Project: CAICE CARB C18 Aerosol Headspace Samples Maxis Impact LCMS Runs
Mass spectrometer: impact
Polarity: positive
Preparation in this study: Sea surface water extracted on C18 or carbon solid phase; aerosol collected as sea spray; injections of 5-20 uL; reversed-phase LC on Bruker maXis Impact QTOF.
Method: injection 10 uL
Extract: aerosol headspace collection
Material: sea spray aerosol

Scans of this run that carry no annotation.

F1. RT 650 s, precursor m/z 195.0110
strong (>30%): 132.9584 155.9733 142.9555
medium (5-30%): 114.9472 150.9670 130.9597 173.9864 131.9609 140.9567 111.9846 113.0564 112.9602 111.9469 115.9626 133.9593 89.8942 98.9780 144.9440

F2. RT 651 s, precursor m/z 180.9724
strong (>30%): 98.9740
medium (5-30%): 116.9850 140.9504 142.9589 118.9700 122.0898 122.9540 141.9644 88.9670 158.9646 96.8983 99.9798 126.9645 129.9651 136.0980 100.9769 63.0748 160.0899

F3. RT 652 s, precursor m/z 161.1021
strong (>30%): 131.0586 132.0682 146.0817
medium (5-30%): 145.0790 98.9721 118.9439 102.9751 158.9696 52.9922 100.9849 144.8626 127.9711 136.9489 143.8538 51.0516 143.8782 101.9725 116.9762

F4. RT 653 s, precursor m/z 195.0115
strong (>30%): 132.9590 142.9549 150.9688 155.9748 114.9495
medium (5-30%): 130.9634 151.0904 111.9853 150.0909 140.9530 173.9821 133.9613 156.9787 181.0656 140.1010 148.9709 167.0403 184.9042

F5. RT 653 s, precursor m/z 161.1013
strong (>30%): 132.0672 145.0762 98.9761
medium (5-30%): 131.0606 137.0252 116.9762 143.8615 159.0875 133.0715 146.0860 99.9702 100.9806 102.9972 119.0594 157.0000 144.8578 91.9821 107.0754

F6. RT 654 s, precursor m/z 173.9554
strong (>30%): 132.0681
medium (5-30%): 131.0622 145.0764 133.0720 132.9599 146.0840 142.9556 114.9465 113.9617 90.9026 157.0764
weak (<5%): 119.0619 104.0494 98.9701 158.0846 81.9638 120.0701 141.0254

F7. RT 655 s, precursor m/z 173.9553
strong (>30%): 132.0684 131.0604
medium (5-30%): 133.0697 119.0597 145.0770 132.9579 98.9691 146.0826 142.9565 104.0489
weak (<5%): 141.9692 90.9011 129.9833 155.0576 158.0837 94.9061 93.9977 113.9612

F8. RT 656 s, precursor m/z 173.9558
strong (>30%): 132.0687
medium (5-30%): 131.0602 145.0766 133.0748 119.0580 132.9577 142.9557 150.9675 114.9506 146.0856 131.9781
weak (<5%): 104.0474 134.9564 155.9727 152.9770 140.9662 131.9459 143.8662

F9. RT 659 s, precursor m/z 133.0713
strong (>30%): 92.0480
medium (5-30%): 93.0488 106.0673 67.0950 87.1010 118.0551 131.0576 98.9943 121.0920 88.0707 67.8940 89.9394 90.9019 64.0563 94.9544 92.1042

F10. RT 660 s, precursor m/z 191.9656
strong (>30%): 132.9595 150.0923 106.0649 134.0622 108.0791 142.9531 130.9590
medium (5-30%): 149.0846 116.9248 114.9496 145.0878 132.0783 92.0585 131.9534 176.1065 50.0603 151.0964 107.0718
